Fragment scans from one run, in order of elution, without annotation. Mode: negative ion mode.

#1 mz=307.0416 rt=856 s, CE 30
96.9583 ... 100%
175.0192 ... 86%
266.9874 ... 44%
289.0323 ... 35%
174.0242 ... 32%
288.0335 ... 29%
131.0124 ... 18%
263.0351 ... 13%
286.9910 ... 10%
262.0376 ... 9%
130.0166 ... 9%
245.0229 ... 7%
244.0256 ... 7%
218.0309 ... 6%

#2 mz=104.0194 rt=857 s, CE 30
70.4447 ... 100%
97.7162 ... 26%
84.3164 ... 25%
87.9402 ... 25%
56.9097 ... 21%
66.2159 ... 21%

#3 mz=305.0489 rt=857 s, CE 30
174.0222 ... 100%
287.0393 ... 58%
175.0193 ... 44%
288.0333 ... 41%
173.0268 ... 36%
262.0388 ... 19%
130.0164 ... 18%
244.9826 ... 14%
131.0125 ... 14%
261.0438 ... 13%
243.0300 ... 12%
286.0410 ... 12%
264.9911 ... 11%
284.9989 ... 10%
244.0256 ... 9%
145.0284 ... 6%
220.9829 ... 6%
216.9873 ... 5%
129.0198 ... 4%
259.0390 ... 4%
218.0310 ... 4%
154.9915 ... 3%
181.0084 ... 3%
172.0296 ... 3%
159.0445 ... 2%
260.1737 ... 2%

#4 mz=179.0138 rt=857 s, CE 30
133.0089 ... 100%
132.0121 ... 37%
102.9998 ... 21%
150.9524 ... 6%
89.0041 ... 5%
130.9924 ... 5%
143.8643 ... 5%
129.1353 ... 4%
102.0036 ... 4%
166.9610 ... 4%
80.9142 ... 4%
72.9496 ... 4%

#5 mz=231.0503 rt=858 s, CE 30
231.0515 ... 100%
86.0086 ... 7%
210.9992 ... 6%
190.9915 ... 5%
101.0209 ... 5%
87.0051 ... 5%
99.9243 ... 4%
187.8707 ... 4%
115.9193 ... 4%
71.9275 ... 3%
100.0248 ... 2%
102.0036 ... 2%
144.9225 ... 2%
109.9676 ... 1%
132.9886 ... 1%
116.9945 ... 1%
147.0048 ... 1%
170.9878 ... 1%
143.9510 ... 1%
59.0124 ... 1%

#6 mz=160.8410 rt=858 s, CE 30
160.8403 ... 100%
132.9799 ... 8%
116.9275 ... 8%
131.9834 ... 4%
99.0434 ... 3%
101.0228 ... 2%
142.9245 ... 2%
140.9962 ... 2%
57.0329 ... 2%
105.0158 ... 2%
131.0123 ... 1%
59.0120 ... 1%
148.8547 ... 1%
73.0958 ... 1%

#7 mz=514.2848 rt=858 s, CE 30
514.2892 ... 100%
414.9760 ... 2%
374.9892 ... 1%
350.9847 ... 1%
311.0081 ... 1%
331.0169 ... 1%
370.9922 ... 1%
390.9803 ... 1%
434.9779 ... 1%
454.9955 ... 1%
322.9915 ... 1%
446.2674 ... 1%
475.0001 ... 1%
302.9836 ... 1%

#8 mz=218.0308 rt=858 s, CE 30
218.0310 ... 100%
87.0051 ... 7%
172.0274 ... 5%
173.0245 ... 5%
86.0085 ... 3%
200.0188 ... 2%
144.0315 ... 2%
145.0284 ... 1%
201.0158 ... 1%
71.9651 ... 1%

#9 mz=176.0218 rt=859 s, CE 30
146.9594 ... 100%
92.9939 ... 19%
113.0009 ... 18%
130.0150 ... 17%
118.9647 ... 16%
131.0137 ... 12%
176.0206 ... 10%
160.9758 ... 9%
147.9630 ... 5%
146.0108 ... 5%
154.9915 ... 5%
94.9516 ... 3%

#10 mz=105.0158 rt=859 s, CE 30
69.7583 ... 100%
62.0872 ... 14%
93.6230 ... 13%
85.0095 ... 12%

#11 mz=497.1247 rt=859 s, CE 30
435.1234 ... 100%
72.9916 ... 39%
453.1325 ... 36%
479.1120 ... 22%
436.1249 ... 14%
376.9818 ... 10%
423.1276 ... 9%
332.9965 ... 8%
396.9879 ... 7%
312.9893 ... 7%
436.9898 ... 7%
454.1406 ... 7%
416.9871 ... 6%
480.1177 ... 5%
356.9985 ... 5%
372.9930 ... 4%
456.9905 ... 4%
330.9826 ... 4%
352.9828 ... 3%
388.9933 ... 3%
373.9925 ... 3%
94.1190 ... 2%
127.8340 ... 2%
145.0500 ... 2%

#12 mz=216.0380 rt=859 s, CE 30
216.0385 ... 100%
86.0084 ... 12%
171.0302 ... 8%
199.0231 ... 7%
87.0051 ... 4%
197.0031 ... 4%
152.9959 ... 3%
143.0348 ... 3%
85.0125 ... 3%
198.0273 ... 2%
71.8916 ... 2%
176.9971 ... 2%
133.0090 ... 2%
59.0124 ... 2%
145.0284 ... 1%
113.0030 ... 1%

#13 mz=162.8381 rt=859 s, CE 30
162.8379 ... 100%
118.9918 ... 22%
142.9913 ... 6%
92.9947 ... 3%
130.0166 ... 2%
131.0123 ... 2%
72.9496 ... 2%
144.0313 ... 2%
89.0033 ... 2%
62.9049 ... 1%

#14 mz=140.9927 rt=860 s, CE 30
72.1566 ... 100%
89.2308 ... 54%
75.6324 ... 52%
58.5848 ... 51%
98.7030 ... 50%
73.3502 ... 49%

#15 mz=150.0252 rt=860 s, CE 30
105.0158 ... 100%
104.0193 ... 54%
131.0121 ... 48%
130.0164 ... 34%
78.9986 ... 7%
129.0198 ... 6%
150.0226 ... 5%
122.9514 ... 5%

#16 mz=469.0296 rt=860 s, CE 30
381.1104 ... 100%
305.0035 ... 99%
428.9912 ... 66%
408.9950 ... 65%
325.0105 ... 60%
425.0993 ... 57%
368.9807 ... 57%
388.9861 ... 55%
448.9892 ... 45%
284.9933 ... 42%
348.9912 ... 38%
344.9818 ... 37%
322.9915 ... 33%
364.9865 ... 27%
300.9926 ... 23%
397.1080 ... 23%
340.9814 ... 22%
278.9841 ... 20%
112.9837 ... 20%
210.7726 ... 18%
298.9917 ... 18%
378.9812 ... 17%
138.8642 ... 17%
204.9881 ... 17%
173.1695 ... 16%
115.1138 ... 16%

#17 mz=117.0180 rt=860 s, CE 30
73.0277 ... 100%
70.2695 ... 72%
99.9243 ... 37%
97.7226 ... 26%
76.7884 ... 17%
71.2256 ... 15%
71.6551 ... 15%

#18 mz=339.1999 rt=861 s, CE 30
339.2026 ... 100%
298.9913 ... 5%
278.9805 ... 4%
74.0236 ... 4%
318.9824 ... 3%
254.9864 ... 2%
290.9867 ... 2%
232.9823 ... 2%
214.9912 ... 1%
270.9839 ... 1%
263.1971 ... 1%
204.9881 ... 1%
111.0341 ... 1%
212.0057 ... 1%
93.8675 ... 1%
219.1375 ... 1%
99.9452 ... 1%

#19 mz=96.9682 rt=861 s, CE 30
78.9574 ... 100%
79.9556 ... 6%
71.4960 ... 3%
86.6254 ... 2%
50.0844 ... 2%

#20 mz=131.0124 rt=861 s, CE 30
70.5042 ... 100%
107.4922 ... 91%
131.0137 ... 87%

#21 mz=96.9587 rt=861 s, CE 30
96.9584 ... 100%
78.9574 ... 82%
79.9556 ... 3%
71.9709 ... 1%

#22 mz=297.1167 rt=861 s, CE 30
297.1175 ... 100%
256.9822 ... 7%
276.9875 ... 6%
96.9583 ... 3%
112.9837 ... 2%
228.9868 ... 2%
248.9959 ... 2%
213.0165 ... 1%
68.9942 ... 1%
233.1544 ... 1%
277.6980 ... 1%
201.9109 ... 1%
73.0852 ... 1%
79.0566 ... 1%

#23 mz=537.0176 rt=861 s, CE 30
372.9911 ... 100%
352.9814 ... 82%
392.9973 ... 46%
436.9898 ... 24%
366.9788 ... 16%
476.9899 ... 16%
340.9874 ... 14%
533.6594 ... 14%
324.9883 ... 13%
412.9939 ... 12%
350.9847 ... 12%
328.9983 ... 12%
167.8547 ... 12%
131.8813 ... 11%
203.1740 ... 11%
56.0131 ... 10%
86.0736 ... 10%

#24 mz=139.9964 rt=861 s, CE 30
129.9435 ... 100%
120.1576 ... 83%
81.3892 ... 81%
91.3745 ... 77%
67.5950 ... 76%
125.8557 ... 76%
51.4082 ... 74%
63.5323 ... 68%

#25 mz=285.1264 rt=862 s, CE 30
78.9574 ... 100%
264.9915 ... 9%
244.9820 ... 5%
267.1990 ... 3%
216.9904 ... 2%
171.1024 ... 2%
241.1799 ... 1%
239.2026 ... 1%
266.1870 ... 1%
178.9927 ... 1%
137.0019 ... 1%
180.9922 ... 1%
172.1731 ... 1%

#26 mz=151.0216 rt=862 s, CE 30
105.0157 ... 100%
131.0121 ... 43%
104.0196 ... 13%
130.0166 ... 8%
151.0192 ... 6%

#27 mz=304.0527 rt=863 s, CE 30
174.0242 ... 100%
173.0268 ... 92%
287.0393 ... 74%
286.0405 ... 43%
175.0195 ... 23%
244.9830 ... 18%
130.0152 ... 17%
261.0436 ... 16%
243.0307 ... 16%
264.9923 ... 15%
282.9823 ... 14%
216.9874 ... 13%
172.0296 ... 12%
131.0123 ... 11%
284.9978 ... 11%
145.0284 ... 11%
260.0464 ... 10%
220.9829 ... 9%
129.0198 ... 9%
262.0385 ... 8%
198.9983 ... 8%
144.0313 ... 6%
258.0414 ... 6%
234.9989 ... 5%
242.0348 ... 5%
154.9915 ... 5%

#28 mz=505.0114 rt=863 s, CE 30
340.9795 ... 100%
360.9905 ... 67%
380.9976 ... 25%
424.9913 ... 20%
464.9884 ... 20%
404.9766 ... 18%
461.1420 ... 12%
354.9853 ... 12%
376.9877 ... 11%
146.9863 ... 11%
379.9839 ... 11%
384.9858 ... 11%
445.0003 ... 10%
98.0515 ... 9%
272.0490 ... 9%
372.0518 ... 9%
186.0137 ... 9%
214.7761 ... 9%
140.9612 ... 8%

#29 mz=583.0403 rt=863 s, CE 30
378.9954 ... 100%
358.9885 ... 70%
399.0046 ... 68%
514.2894 ... 50%
418.9729 ... 36%
352.9828 ... 29%
390.9803 ... 22%
72.9526 ... 21%
515.2865 ... 19%
394.9923 ... 17%
543.0063 ... 17%
438.9807 ... 16%
458.9893 ... 16%
547.5595 ... 15%
233.7329 ... 14%
400.7355 ... 13%
149.0547 ... 13%
86.1183 ... 13%
267.7218 ... 13%
200.9024 ... 13%
132.1302 ... 12%
65.0330 ... 12%
176.9390 ... 12%
222.9433 ... 11%
222.0870 ... 11%

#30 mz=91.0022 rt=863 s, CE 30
70.4273 ... 100%
53.5871 ... 21%
65.0260 ... 21%

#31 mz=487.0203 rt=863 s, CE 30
322.9911 ... 100%
342.9973 ... 66%
426.9784 ... 41%
446.9927 ... 39%
363.0041 ... 32%
386.9926 ... 31%
302.9886 ... 27%
406.9862 ... 25%
340.9814 ... 23%
366.9788 ... 17%
466.9921 ... 16%
358.9901 ... 16%
320.9911 ... 16%
266.9838 ... 14%
338.9836 ... 12%
402.9819 ... 11%
323.9959 ... 10%
250.9942 ... 10%
89.1078 ... 9%

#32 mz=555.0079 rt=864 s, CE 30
390.9778 ... 100%
410.9836 ... 49%
430.9956 ... 24%
394.9923 ... 14%
391.9795 ... 14%
454.9864 ... 12%
474.9903 ... 11%
270.2829 ... 8%
296.9961 ... 8%
266.3147 ... 8%

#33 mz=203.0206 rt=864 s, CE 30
158.0108 ... 100%
157.0152 ... 34%
130.0166 ... 18%
129.0198 ... 7%
182.9878 ... 2%
160.0267 ... 2%
174.0242 ... 2%
96.9582 ... 1%
156.0178 ... 1%
173.0269 ... 1%

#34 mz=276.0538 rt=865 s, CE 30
131.0124 ... 100%
130.0153 ... 72%
145.0284 ... 47%
144.0314 ... 35%
232.0474 ... 29%
233.0430 ... 15%
276.0546 ... 12%
258.0415 ... 9%
129.0200 ... 8%
192.9873 ... 7%
231.0509 ... 7%
244.0262 ... 4%
259.0390 ... 4%
143.0348 ... 3%
257.0457 ... 3%
245.0229 ... 3%
236.9968 ... 2%
254.9864 ... 2%
218.0310 ... 1%
216.9873 ... 1%
146.0108 ... 1%
219.0268 ... 1%

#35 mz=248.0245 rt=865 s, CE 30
202.0194 ... 100%
174.0240 ... 84%
203.0144 ... 62%
218.0308 ... 58%
175.0192 ... 50%
219.0260 ... 37%
217.0348 ... 21%
201.0206 ... 20%
226.9948 ... 16%
220.0295 ... 16%
228.9901 ... 15%
173.0269 ... 14%
103.0007 ... 14%
184.0016 ... 13%
176.9971 ... 10%
131.0123 ... 10%
130.0166 ... 10%
112.9848 ... 10%
102.0036 ... 7%
231.0515 ... 7%
221.0266 ... 7%
206.9874 ... 6%
156.0141 ... 6%
86.0092 ... 5%
117.0161 ... 5%
185.8742 ... 5%
145.0102 ... 5%
209.0018 ... 5%
157.0077 ... 4%
216.0385 ... 4%
146.9592 ... 4%
89.0033 ... 4%
142.9229 ... 3%

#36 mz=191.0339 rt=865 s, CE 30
102.9471 ... 100%
146.9371 ... 34%
58.9931 ... 16%
130.0165 ... 9%
170.9852 ... 6%
87.9238 ... 5%
103.9192 ... 4%
111.0074 ... 4%
142.9926 ... 3%
160.8403 ... 3%
105.0158 ... 3%
129.0198 ... 3%
131.0123 ... 3%
174.0243 ... 2%
145.0119 ... 2%
87.0074 ... 1%
147.9391 ... 1%
127.0168 ... 1%
85.0281 ... 1%

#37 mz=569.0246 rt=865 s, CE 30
384.9880 ... 100%
364.9792 ... 85%
404.9994 ... 69%
425.0079 ... 30%
71.8772 ... 27%
354.9980 ... 19%
428.9912 ... 19%
338.2568 ... 18%
408.9950 ... 16%
445.0182 ... 16%
448.9892 ... 16%
548.9964 ... 14%
101.9929 ... 13%
106.9038 ... 13%
256.0013 ... 13%

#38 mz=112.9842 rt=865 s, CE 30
68.9943 ... 100%
70.9408 ... 7%
112.9837 ... 5%
69.9976 ... 2%

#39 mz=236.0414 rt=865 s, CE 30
218.0309 ... 100%
219.0264 ... 55%
102.9997 ... 36%
78.9573 ... 26%
174.0241 ... 23%
216.9904 ... 23%
175.0195 ... 18%
105.0157 ... 18%
214.9942 ... 15%
189.0363 ... 15%
152.9959 ... 15%
159.0064 ... 11%
194.9862 ... 9%
104.0195 ... 8%
176.9971 ... 6%
58.9931 ... 6%
197.0031 ... 6%
173.0032 ... 6%
89.0041 ... 5%
87.0051 ... 4%
84.9196 ... 4%
79.9563 ... 4%
92.9938 ... 3%

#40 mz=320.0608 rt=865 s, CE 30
302.0492 ... 100%
174.0243 ... 97%
175.0192 ... 77%
254.9854 ... 74%
188.0396 ... 66%
189.0363 ... 52%
298.9917 ... 48%
131.0123 ... 48%
278.9885 ... 45%
281.0016 ... 40%
288.0338 ... 39%
301.0570 ... 39%
130.0152 ... 32%
304.0720 ... 31%
287.0395 ... 30%
214.9942 ... 29%
276.0549 ... 26%
303.0486 ... 25%
238.9922 ... 22%
194.9862 ... 20%
305.0804 ... 19%
258.9995 ... 18%
232.9857 ... 18%
277.0495 ... 18%
236.9933 ... 17%
290.9820 ... 15%
71.9854 ... 15%
260.9996 ... 15%
95.0148 ... 14%
59.0124 ... 13%
218.9868 ... 13%
182.9855 ... 13%
145.0268 ... 13%
204.9908 ... 12%
262.0385 ... 12%
94.1164 ... 12%

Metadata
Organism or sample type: Homo sapiens
Acquired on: Agilent 6545 QTOF
Extract: 80% methanol
Material: breast cancer cells
Genotype: KDM2B knockdown (shKDM2B)
Strain: MDA-MB-231
This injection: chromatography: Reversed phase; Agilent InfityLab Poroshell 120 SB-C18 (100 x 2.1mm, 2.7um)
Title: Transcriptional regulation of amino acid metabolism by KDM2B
